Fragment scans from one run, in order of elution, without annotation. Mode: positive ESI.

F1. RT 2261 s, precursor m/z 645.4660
(90.9766;133)
(577.4805;999)
(578.4849;371)
(579.4857;86)

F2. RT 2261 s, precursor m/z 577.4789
(69.0687;76)
(73.0277;84)
(87.0437;65)
(117.0940;63)
(176.1431;45)
(195.0994;362)
(196.1012;152)
(198.0802;49)
(221.2271;46)
(225.1471;41)
(279.1967;125)
(313.2759;128)
(314.1702;44)
(314.2756;88)
(335.2224;58)
(389.2209;45)
(507.2173;44)
(507.2546;45)
(507.3659;999)
(508.3692;437)
(509.3759;167)
(510.3945;46)
(574.3307;47)
(574.5257;108)
(575.4113;223)
(575.5278;52)
(577.4796;869)

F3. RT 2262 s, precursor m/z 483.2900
(83.0841;311)
(89.0589;843)
(109.0262;524)
(116.0543;295)
(143.0130;336)
(159.0089;941)
(177.1119;279)
(226.2538;262)
(283.1760;598)
(287.0015;279)
(299.1887;279)
(299.2603;688)
(305.0527;254)
(313.2712;254)
(314.2769;344)
(333.2089;401)
(347.2933;287)
(349.1977;385)
(380.4237;426)
(383.2759;377)
(391.3369;246)
(397.2687;688)
(443.4084;295)
(447.3435;540)
(480.4480;999)
(481.3472;270)
(481.4352;344)
(481.4512;287)

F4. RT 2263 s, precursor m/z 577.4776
(81.0301;48)
(195.0993;138)
(251.1287;38)
(278.2845;34)
(279.1944;90)
(313.2739;74)
(415.2648;56)
(507.3665;835)
(508.3707;229)
(509.3675;53)
(575.3766;47)
(575.3989;41)
(575.4155;62)
(577.4812;999)

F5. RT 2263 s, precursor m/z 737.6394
(59.0489;133)
(70.0650;390)
(81.0312;141)
(87.0442;211)
(101.0593;142)
(103.0756;142)
(115.0756;135)
(115.0867;128)
(117.0908;348)
(196.1699;436)
(259.2019;974)
(260.2052;142)
(351.3015;999)
(352.3033;264)
(369.3100;257)
(389.2521;173)
(447.2945;132)
(477.4061;172)
(495.4149;784)
(496.4191;227)
(503.3198;134)
(505.3342;175)
(509.4321;154)
(513.4274;336)
(549.3594;167)
(563.3768;144)
(607.4020;146)
(621.4186;166)

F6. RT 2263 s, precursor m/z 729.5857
(59.0489;150)
(73.0281;79)
(73.0636;44)
(81.0307;113)
(87.0436;47)
(89.0598;153)
(99.0801;68)
(101.0604;56)
(103.0758;263)
(115.0757;50)
(117.0914;166)
(133.0866;71)
(175.1314;53)
(205.1436;63)
(219.1598;64)
(313.2000;70)
(419.2614;54)
(433.2770;110)
(434.2759;61)
(447.2936;102)
(477.3050;70)
(491.3196;78)
(505.3328;64)
(549.3586;73)
(591.4918;52)
(651.4265;54)
(695.4552;49)
(729.5841;999)

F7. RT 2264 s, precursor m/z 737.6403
(59.0494;160)
(70.0652;334)
(73.0281;235)
(81.0313;242)
(87.0442;188)
(97.0648;137)
(99.0806;149)
(103.0751;178)
(115.0753;200)
(115.0870;135)
(117.0909;316)
(196.1694;473)
(259.2025;999)
(260.2043;211)
(331.2076;136)
(351.3006;802)
(352.2837;138)
(369.3104;363)
(447.2924;153)
(477.4045;217)
(491.3217;142)
(495.4162;999)
(496.4191;321)
(506.3362;137)
(513.4272;242)
(549.3605;184)
(563.3784;183)
(607.4027;190)

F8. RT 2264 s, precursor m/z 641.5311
(90.9765;89)
(577.4804;999)
(578.4841;274)
(641.5312;325)

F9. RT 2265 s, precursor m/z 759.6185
(59.0490;25)
(73.0288;27)
(81.0314;22)
(85.0646;24)
(87.0438;41)
(89.0602;53)
(97.0649;23)
(101.0603;26)
(103.0755;72)
(115.0764;20)
(117.0913;83)
(175.1322;29)
(219.1583;23)
(235.1789;41)
(389.2524;26)
(433.2780;41)
(447.2947;26)
(477.3040;23)
(491.3196;29)
(517.3981;76)
(535.3459;20)
(549.3614;25)
(563.3748;26)
(607.4026;43)
(621.4174;29)
(651.4285;23)
(665.4437;38)
(759.6221;999)

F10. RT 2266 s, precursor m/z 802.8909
(59.0489;412)
(81.0311;475)
(87.0806;377)
(89.0598;434)
(99.0803;547)
(101.0595;416)
(101.0962;335)
(103.0754;677)
(115.0752;593)
(117.0913;999)
(129.0914;339)
(161.1174;358)
(175.1324;352)
(179.1158;316)
(389.2508;442)
(447.2919;355)
(477.3017;317)
(491.3193;491)
(505.3350;391)
(549.3599;415)
(563.3763;380)
(593.3872;366)
(607.4031;388)
(651.4280;428)
(665.4440;514)
(709.4709;323)
(723.4884;319)
(767.5112;320)

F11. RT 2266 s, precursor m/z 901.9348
(59.0490;345)
(87.0440;342)
(87.0808;355)
(89.0599;377)
(97.0644;360)
(99.0801;833)
(101.0598;519)
(101.0958;398)
(103.0757;752)
(115.0753;748)
(117.0911;999)
(147.1014;310)
(157.1223;360)
(161.1170;589)
(186.1241;454)
(201.1285;553)
(205.1447;321)
(208.1371;421)
(219.1582;320)
(230.1491;425)
(233.1744;380)
(375.2347;342)
(447.2913;313)
(651.4267;451)
(665.4473;313)
(695.4551;416)
(709.4700;309)
(825.5569;316)

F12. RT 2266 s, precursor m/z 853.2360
(59.0490;652)
(81.0312;455)
(87.0441;457)
(89.0598;554)
(97.0652;392)
(99.0804;999)
(101.0595;656)
(103.0755;997)
(115.0755;903)
(117.0911;946)
(161.1172;598)
(175.1335;475)
(201.1299;475)
(208.1373;385)
(433.2757;477)
(447.2939;466)
(491.3171;518)
(535.3466;438)
(549.3594;476)
(593.3884;525)
(607.4025;525)
(651.4286;720)
(665.4449;445)
(695.4556;507)
(709.4696;634)
(723.4839;398)
(767.5117;513)
(853.2389;725)

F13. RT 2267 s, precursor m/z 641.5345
(90.9768;121)
(577.4807;999)
(578.4839;240)
(641.5338;355)

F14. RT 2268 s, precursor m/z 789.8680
(59.0488;271)
(81.0311;578)
(87.0445;246)
(99.0802;592)
(103.0752;636)
(115.0756;497)
(117.0913;999)
(175.1328;380)
(186.1245;439)
(208.1378;261)
(219.1592;294)
(233.1758;354)
(389.2512;329)
(433.2794;443)
(447.2919;460)
(491.3202;464)
(505.3350;595)
(549.3611;596)
(563.3759;387)
(593.3893;366)
(607.4023;702)
(621.4172;363)
(651.4275;316)
(665.4436;547)
(679.4622;292)
(723.4855;437)
(767.5131;299)
(781.5267;307)

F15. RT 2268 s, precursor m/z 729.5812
(59.0490;102)
(73.0279;118)
(81.0314;89)
(87.0447;53)
(87.0809;48)
(89.0597;112)
(99.0814;74)
(103.0749;126)
(115.0742;52)
(117.0907;175)
(129.0906;43)
(161.1164;74)
(219.1600;60)
(331.2075;59)
(371.2425;43)
(375.2328;50)
(389.2517;59)
(433.2767;86)
(445.2785;41)
(447.2939;81)
(448.2949;41)
(491.3197;45)
(503.3210;50)
(505.3360;78)
(563.3768;52)
(591.3682;41)
(607.3990;48)
(729.5842;999)

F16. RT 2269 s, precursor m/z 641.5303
(90.9769;105)
(577.4802;999)
(578.4839;214)
(641.5335;343)

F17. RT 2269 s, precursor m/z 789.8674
(59.0492;401)
(81.0308;624)
(87.0440;361)
(89.0598;431)
(97.0652;317)
(99.0805;527)
(101.0595;414)
(103.0754;658)
(115.0752;592)
(117.0910;999)
(175.1331;345)
(179.1162;326)
(186.1248;449)
(233.1754;410)
(389.2518;435)
(433.2781;431)
(447.2921;415)
(491.3177;511)
(505.3351;545)
(549.3614;573)
(563.3753;378)
(607.4023;573)
(621.4185;333)
(651.4270;389)
(665.4435;519)
(709.4697;379)
(723.4841;420)
(767.5118;338)

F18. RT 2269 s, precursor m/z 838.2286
(81.0312;283)
(87.0803;315)
(97.0649;270)
(99.0803;667)
(101.0594;411)
(103.0753;554)
(115.0756;612)
(117.0908;999)
(161.1181;254)
(173.1176;250)
(179.1160;251)
(201.1300;251)
(219.1597;258)
(233.1759;353)
(375.2345;260)
(389.2499;368)
(433.2767;430)
(491.3193;439)
(535.3447;255)
(549.3596;372)
(593.3875;283)
(607.4039;295)
(651.4268;413)
(665.4460;368)
(695.4576;244)
(709.4670;373)
(723.4845;279)
(825.5555;254)

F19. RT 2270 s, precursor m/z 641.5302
(90.9765;129)
(577.4802;999)
(578.4834;246)
(641.5327;318)

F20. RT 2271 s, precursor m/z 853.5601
(59.0493;396)
(73.0285;388)
(81.0313;489)
(87.0438;457)
(89.0593;515)
(99.0804;755)
(101.0597;594)
(103.0755;677)
(115.0755;644)
(117.0910;999)
(161.1171;288)
(389.2505;401)
(433.2763;379)
(447.2928;342)
(477.3026;351)
(491.3179;560)
(505.3346;336)
(535.3458;349)
(549.3604;448)
(593.3858;523)
(607.4012;578)
(608.4052;293)
(651.4302;459)
(665.4421;312)
(709.4713;379)
(723.4857;390)
(825.5543;328)
(853.5715;433)

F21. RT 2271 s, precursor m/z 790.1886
(59.0491;553)
(73.0282;701)
(81.0311;819)
(87.0440;609)
(89.0592;582)
(99.0805;697)
(101.0598;437)
(103.0755;689)
(115.0754;794)
(117.0911;999)
(175.1339;451)
(389.2505;455)
(433.2768;555)
(447.2942;700)
(491.3183;552)
(505.3354;423)
(549.3622;681)
(563.3755;574)
(593.3890;545)
(607.4045;800)
(608.4052;374)
(621.4183;506)
(651.4264;592)
(665.4437;744)
(679.4571;375)
(709.4723;433)
(723.4873;511)
(781.5278;591)

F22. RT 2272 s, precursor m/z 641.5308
(90.9768;135)
(577.4803;999)
(578.4837;287)
(641.5325;387)

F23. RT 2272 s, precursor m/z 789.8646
(59.0492;401)
(81.0314;363)
(89.0592;426)
(99.0805;637)
(101.0600;416)
(103.0754;595)
(115.0751;581)
(117.0910;999)
(161.1179;320)
(175.1318;330)
(186.1237;367)
(208.1375;380)
(233.1754;390)
(375.2350;337)
(389.2502;477)
(433.2761;527)
(447.2921;460)
(491.3192;521)
(505.3341;423)
(549.3605;716)
(563.3798;420)
(607.4030;463)
(651.4265;340)
(665.4449;619)
(666.4483;357)
(709.4687;368)
(723.4862;382)
(767.5131;445)

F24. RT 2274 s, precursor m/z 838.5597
(59.0490;348)
(73.0283;270)
(81.0315;615)
(99.0806;544)
(101.0600;351)
(101.0957;250)
(103.0754;588)
(115.0754;654)
(117.0910;999)
(161.1176;452)
(175.1329;394)
(186.1237;253)
(208.1370;270)
(233.1752;267)
(375.2357;266)
(433.2764;379)
(447.2913;253)
(491.3192;441)
(535.3438;261)
(549.3594;325)
(563.3745;267)
(593.3869;397)
(607.4023;556)
(651.4290;371)
(665.4445;390)
(709.4720;407)
(723.4864;308)
(767.5101;317)

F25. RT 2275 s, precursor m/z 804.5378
(59.0489;279)
(73.0284;205)
(81.0311;349)
(89.0597;325)
(99.0805;384)
(101.0596;280)
(103.0752;489)
(115.0755;401)
(117.0908;632)
(143.1072;210)
(147.1012;221)
(161.1175;244)
(179.1159;203)
(433.2771;336)
(447.2911;282)
(491.3183;259)
(535.3450;218)
(549.3592;234)
(563.3756;279)
(593.3865;229)
(607.4017;281)
(651.4300;280)
(665.4448;317)
(709.4702;227)
(723.4847;244)
(767.5146;205)
(781.5278;202)
(804.5394;999)

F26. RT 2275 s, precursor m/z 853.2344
(59.0490;429)
(73.0285;340)
(81.0315;446)
(87.0802;403)
(89.0596;531)
(99.0806;685)
(101.0599;569)
(101.0961;372)
(103.0752;999)
(115.0752;698)
(117.0911;892)
(161.1176;469)
(175.1325;410)
(433.2776;375)
(447.2933;320)
(491.3178;414)
(505.3326;347)
(535.3434;368)
(549.3616;561)
(593.3866;345)
(607.4003;548)
(651.4290;438)
(665.4453;358)
(695.4555;323)
(709.4682;464)
(767.5114;332)
(825.5544;341)
(853.2354;635)

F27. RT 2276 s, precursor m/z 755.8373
(59.0489;334)
(73.0282;251)
(81.0311;617)
(87.0439;324)
(89.0598;439)
(99.0806;566)
(101.0961;309)
(103.0752;455)
(115.0753;388)
(117.0912;547)
(129.0909;244)
(161.1175;306)
(175.1321;298)
(186.1236;244)
(208.1376;252)
(375.2357;270)
(389.2501;342)
(433.2789;246)
(447.2915;496)
(491.3197;306)
(505.3351;335)
(549.3604;354)
(563.3753;294)
(607.4025;434)
(621.4161;333)
(665.4436;310)
(723.4881;257)
(755.8416;999)

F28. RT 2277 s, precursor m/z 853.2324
(81.0310;397)
(89.0601;437)
(99.0804;766)
(101.0601;386)
(103.0755;808)
(115.0758;614)
(117.0913;999)
(161.1167;342)
(175.1324;399)
(179.1165;323)
(186.1235;384)
(208.1368;319)
(219.1596;356)
(375.2334;322)
(419.2625;353)
(433.2773;537)
(491.3179;429)
(505.3357;330)
(535.3452;387)
(549.3597;428)
(593.3866;492)
(607.4025;497)
(651.4264;510)
(665.4435;378)
(709.4699;391)
(723.4857;396)
(767.5097;415)
(853.2360;604)

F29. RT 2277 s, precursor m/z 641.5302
(90.9768;105)
(577.4800;999)
(578.4831;278)
(641.5320;386)

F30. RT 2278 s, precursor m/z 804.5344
(59.0490;236)
(73.0282;154)
(81.0311;291)
(87.0440;180)
(89.0596;277)
(99.0805;337)
(101.0601;260)
(103.0754;289)
(115.0755;317)
(117.0909;484)
(129.0910;172)
(161.1174;189)
(175.1328;168)
(233.1748;160)
(433.2773;172)
(447.2927;210)
(491.3197;188)
(505.3365;164)
(535.3446;147)
(549.3592;249)
(563.3752;147)
(607.4032;252)
(651.4272;163)
(665.4457;171)
(709.4688;206)
(723.4863;184)
(781.5275;153)
(804.5393;999)

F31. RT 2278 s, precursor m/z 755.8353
(59.0491;246)
(73.0286;163)
(81.0310;485)
(87.0439;212)
(89.0595;320)
(99.0805;330)
(103.0757;237)
(115.0752;227)
(117.0908;554)
(129.0908;155)
(175.1325;182)
(179.1164;157)
(186.1237;179)
(208.1361;171)
(233.1745;163)
(389.2508;214)
(433.2758;177)
(447.2924;283)
(491.3195;229)
(505.3362;232)
(549.3617;182)
(563.3760;219)
(607.4028;286)
(621.4154;157)
(665.4452;209)
(679.4590;176)
(723.4869;239)
(755.8410;999)

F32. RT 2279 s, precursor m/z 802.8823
(59.0490;566)
(81.0311;663)
(87.0439;424)
(89.0592;405)
(99.0803;800)
(101.0595;438)
(103.0755;701)
(115.0751;607)
(117.0911;999)
(161.1175;350)
(175.1322;460)
(179.1168;361)
(233.1744;342)
(433.2786;455)
(447.2928;463)
(477.3033;363)
(491.3190;508)
(505.3350;475)
(549.3599;427)
(563.3760;409)
(593.3865;473)
(607.4016;544)
(651.4283;394)
(665.4452;629)
(709.4713;519)
(723.4866;488)
(767.5113;450)
(781.5284;341)

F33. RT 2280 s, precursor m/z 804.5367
(59.0490;182)
(73.0281;162)
(81.0315;208)
(87.0440;144)
(89.0598;202)
(99.0804;298)
(101.0596;188)
(103.0755;333)
(115.0754;276)
(117.0910;366)
(161.1171;190)
(186.1242;137)
(208.1373;136)
(433.2763;184)
(447.2936;164)
(491.3199;214)
(505.3335;176)
(549.3607;199)
(563.3763;159)
(593.3870;175)
(607.4018;216)
(621.4196;143)
(651.4287;140)
(665.4453;221)
(709.4724;170)
(723.4859;164)
(767.5084;146)
(804.5389;999)

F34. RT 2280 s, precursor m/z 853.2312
(59.0491;439)
(81.0315;472)
(87.0442;334)
(87.0805;431)
(89.0599;418)
(99.0807;925)
(101.0597;549)
(103.0757;806)
(115.0754;773)
(117.0907;999)
(161.1178;514)
(186.1240;338)
(208.1368;424)
(233.1750;432)
(433.2758;531)
(477.3030;407)
(491.3196;533)
(535.3447;492)
(549.3604;514)
(593.3860;385)
(607.4015;461)
(637.4140;324)
(651.4287;579)
(665.4446;502)
(709.4724;427)
(767.5114;398)
(825.5544;344)
(853.2357;945)

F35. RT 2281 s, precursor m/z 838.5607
(59.0491;410)
(81.0309;503)
(87.0440;372)
(89.0596;476)
(99.0803;624)
(101.0599;442)
(101.0960;358)
(103.0753;559)
(115.0755;738)
(117.0911;999)
(161.1167;415)
(175.1333;385)
(186.1243;301)
(233.1752;365)
(433.2785;397)
(491.3190;514)
(505.3343;323)
(535.3441;327)
(549.3622;400)
(563.3787;306)
(593.3878;431)
(607.4036;409)
(651.4293;423)
(665.4457;341)
(709.4713;423)
(767.5093;331)
(825.5555;302)
(838.5630;317)

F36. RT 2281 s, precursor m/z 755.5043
(59.0492;294)
(81.0313;421)
(85.0646;137)
(87.0803;200)
(89.0596;244)
(99.0805;260)
(101.0603;169)
(103.0757;253)
(115.0752;207)
(117.0908;412)
(129.0913;189)
(143.1072;135)
(175.1327;177)
(179.1169;172)
(186.1240;188)
(433.2773;137)
(447.2948;181)
(482.3130;194)
(491.3186;188)
(505.3361;246)
(549.3623;191)
(563.3759;171)
(607.4026;157)
(621.4173;189)
(651.4280;140)
(665.4449;189)
(723.4877;174)
(755.5072;999)

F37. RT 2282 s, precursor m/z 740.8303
(59.0492;476)
(73.0280;291)
(81.0310;486)
(87.0440;333)
(89.0597;302)
(99.0804;426)
(101.0600;302)
(103.0754;363)
(115.0758;382)
(117.0914;537)
(186.1246;257)
(233.1745;346)
(389.2495;341)
(433.2763;481)
(447.2921;503)
(491.3205;268)
(505.3338;446)
(506.3386;230)
(549.3600;340)
(563.3763;310)
(577.4815;300)
(603.4954;999)
(604.4991;476)
(607.4028;383)
(621.4158;389)
(665.4450;340)
(679.4592;396)
(723.4832;341)

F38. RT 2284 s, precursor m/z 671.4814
(90.9768;109)
(603.4957;999)
(604.4991;382)
(605.5022;89)

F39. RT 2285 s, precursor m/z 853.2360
(59.0489;367)
(73.0286;327)
(81.0309;403)
(89.0593;246)
(97.0648;251)
(99.0802;673)
(101.0598;547)
(103.0752;801)
(115.0757;634)
(117.0913;716)
(147.1016;247)
(161.1177;316)
(173.1170;241)
(175.1318;320)
(433.2772;262)
(491.3192;332)
(535.3442;319)
(549.3611;322)
(593.3865;410)
(607.4028;410)
(651.4278;370)
(665.4437;409)
(709.4712;347)
(723.4835;247)
(753.4982;334)
(767.5108;401)
(825.5548;286)
(853.2375;999)

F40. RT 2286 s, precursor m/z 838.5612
(81.0311;460)
(87.0441;268)
(89.0595;355)
(99.0805;502)
(101.0596;372)
(103.0755;528)
(115.0755;593)
(117.0910;999)
(161.1174;328)
(175.1325;277)
(186.1239;262)
(208.1372;231)
(233.1748;241)
(375.2355;234)
(389.2506;228)
(433.2766;360)
(447.2949;253)
(491.3198;394)
(505.3346;243)
(549.3622;432)
(593.3886;297)
(607.4033;362)
(651.4318;315)
(665.4445;259)
(709.4706;379)
(723.4869;300)
(767.5128;297)
(838.5609;574)

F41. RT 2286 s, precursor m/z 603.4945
(59.0492;93)
(81.0316;130)
(87.0456;72)
(87.0810;139)
(89.0608;100)
(99.0797;67)
(101.0604;149)
(117.0904;181)
(168.9158;73)
(219.1585;75)
(255.2327;70)
(269.2489;109)
(281.0396;80)
(283.2620;77)
(291.2149;64)
(389.2509;146)
(433.2766;90)
(447.2957;91)
(505.3305;67)
(507.3394;65)
(521.3759;104)
(535.3953;79)
(563.3717;65)
(563.4234;103)
(591.3735;93)
(601.4683;73)
(601.5366;65)
(603.4949;999)

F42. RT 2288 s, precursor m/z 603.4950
(59.0492;70)
(81.0310;85)
(87.0449;73)
(87.0803;69)
(101.0714;48)
(103.0747;93)
(115.0747;53)
(117.0918;50)
(147.1002;42)
(227.1238;47)
(241.1402;54)
(269.2486;89)
(281.0394;53)
(313.1990;45)
(329.1924;49)
(361.2216;70)
(375.2391;58)
(389.2491;106)
(419.2561;67)
(433.2829;94)
(447.2890;137)
(503.3146;55)
(505.3323;92)
(535.3995;75)
(561.3618;66)
(565.4352;67)
(601.4581;42)
(603.4966;999)

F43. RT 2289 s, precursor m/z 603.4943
(69.0705;48)
(81.0312;60)
(88.0771;36)
(89.0583;59)
(101.0605;64)
(101.0702;57)
(117.0896;92)
(161.1181;36)
(227.1262;47)
(255.2312;40)
(281.0383;45)
(299.1783;38)
(309.2752;53)
(313.2000;63)
(376.2377;35)
(389.2498;71)
(447.2948;132)
(491.3186;60)
(505.3373;51)
(521.3833;67)
(533.3791;36)
(533.4578;36)
(535.3970;49)
(563.3783;65)
(593.3866;37)
(601.4707;45)
(601.5522;49)
(603.4971;999)

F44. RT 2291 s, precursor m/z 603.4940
(59.0499;60)
(73.0284;87)
(81.0312;31)
(87.0436;36)
(88.0765;39)
(89.0599;48)
(99.0808;70)
(115.0760;59)
(117.0917;62)
(227.1245;64)
(269.2507;42)
(282.0405;37)
(309.2777;34)
(311.1812;32)
(313.1999;35)
(371.2455;34)
(376.2406;55)
(389.2534;42)
(390.2545;38)
(419.2631;35)
(433.2727;62)
(434.2789;38)
(491.3201;84)
(505.3333;77)
(535.3984;56)
(563.3735;119)
(601.5503;46)
(603.4982;999)

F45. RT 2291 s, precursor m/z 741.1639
(81.0308;81)
(89.0592;41)
(99.0806;61)
(103.0753;42)
(115.0753;61)
(117.0917;105)
(186.1240;47)
(389.2508;46)
(447.2939;51)
(491.3215;45)
(505.3353;74)
(549.3583;50)
(563.3748;54)
(603.4960;999)
(604.4996;493)
(605.5018;136)
(607.4037;46)
(621.4197;57)
(665.4449;67)

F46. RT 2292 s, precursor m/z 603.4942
(59.0482;100)
(67.0144;43)
(81.0310;81)
(81.0702;44)
(87.0437;43)
(89.0603;53)
(101.0979;39)
(103.0752;122)
(183.0967;32)
(219.1591;46)
(251.1239;72)
(257.0024;34)
(281.0410;63)
(331.2103;43)
(375.2346;56)
(389.2518;46)
(393.1671;36)
(447.2837;43)
(505.3359;72)
(507.3639;36)
(533.4483;39)
(535.3956;57)
(549.3618;56)
(561.5084;38)
(579.3805;33)
(593.3906;43)
(601.4678;56)
(603.4959;999)

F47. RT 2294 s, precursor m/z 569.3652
(88.0765;215)
(95.0096;131)
(101.0723;120)
(138.0294;249)
(198.0518;147)
(211.0575;481)
(211.0927;139)
(225.0744;99)
(267.1207;147)
(281.1399;113)
(309.1687;120)
(313.2740;222)
(337.1994;101)
(352.2202;163)
(407.2752;728)
(408.2825;142)
(435.3077;160)
(449.3255;460)
(450.3279;182)
(463.3022;164)
(463.3375;363)
(505.3488;447)
(506.3492;179)
(507.3635;999)
(523.3597;970)
(524.3641;188)
(525.3637;99)
(567.4912;156)

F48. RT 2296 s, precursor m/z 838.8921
(59.0492;323)
(81.0312;559)
(87.0436;290)
(89.0596;291)
(99.0804;550)
(101.0594;467)
(103.0753;704)
(115.0756;620)
(117.0912;999)
(161.1171;334)
(173.1177;296)
(175.1331;408)
(186.1236;360)
(201.1291;319)
(233.1750;339)
(375.2357;282)
(433.2780;373)
(491.3199;594)
(505.3347;332)
(549.3603;512)
(593.3866;433)
(607.4015;495)
(651.4291;431)
(665.4443;380)
(709.4715;459)
(723.4869;352)
(767.5129;393)
(838.8972;423)

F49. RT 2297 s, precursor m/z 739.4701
(59.0491;42)
(81.0311;59)
(89.0597;42)
(90.9763;60)
(117.0910;68)
(389.2527;51)
(447.2919;57)
(491.3194;42)
(505.3345;54)
(549.3586;44)
(563.3761;54)
(603.4957;999)
(604.4992;411)
(605.5015;103)
(665.4426;47)
(679.4609;44)
(723.4863;44)

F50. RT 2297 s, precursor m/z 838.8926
(59.0489;494)
(81.0312;583)
(89.0600;367)
(99.0804;950)
(101.0598;486)
(103.0755;762)
(115.0749;776)
(117.0907;999)
(161.1176;368)
(175.1326;520)
(186.1243;362)
(208.1368;359)
(375.2357;402)
(433.2763;647)
(447.2934;467)
(491.3192;614)
(535.3459;439)
(549.3610;709)
(563.3764;375)
(593.3882;516)
(607.4020;811)
(651.4269;465)
(665.4443;551)
(709.4699;608)
(723.4871;468)
(767.5112;560)
(825.5521;364)
(838.8948;580)

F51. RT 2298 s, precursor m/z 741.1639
(81.0312;82)
(99.0804;59)
(103.0755;40)
(115.0758;43)
(117.0911;70)
(186.1243;45)
(233.1751;48)
(389.2524;52)
(447.2935;47)
(505.3325;56)
(549.3618;41)
(563.3746;57)
(603.4965;999)
(604.4994;490)
(605.5016;123)
(607.4020;49)
(621.4165;50)

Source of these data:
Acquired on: maXis
Run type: blank
Study: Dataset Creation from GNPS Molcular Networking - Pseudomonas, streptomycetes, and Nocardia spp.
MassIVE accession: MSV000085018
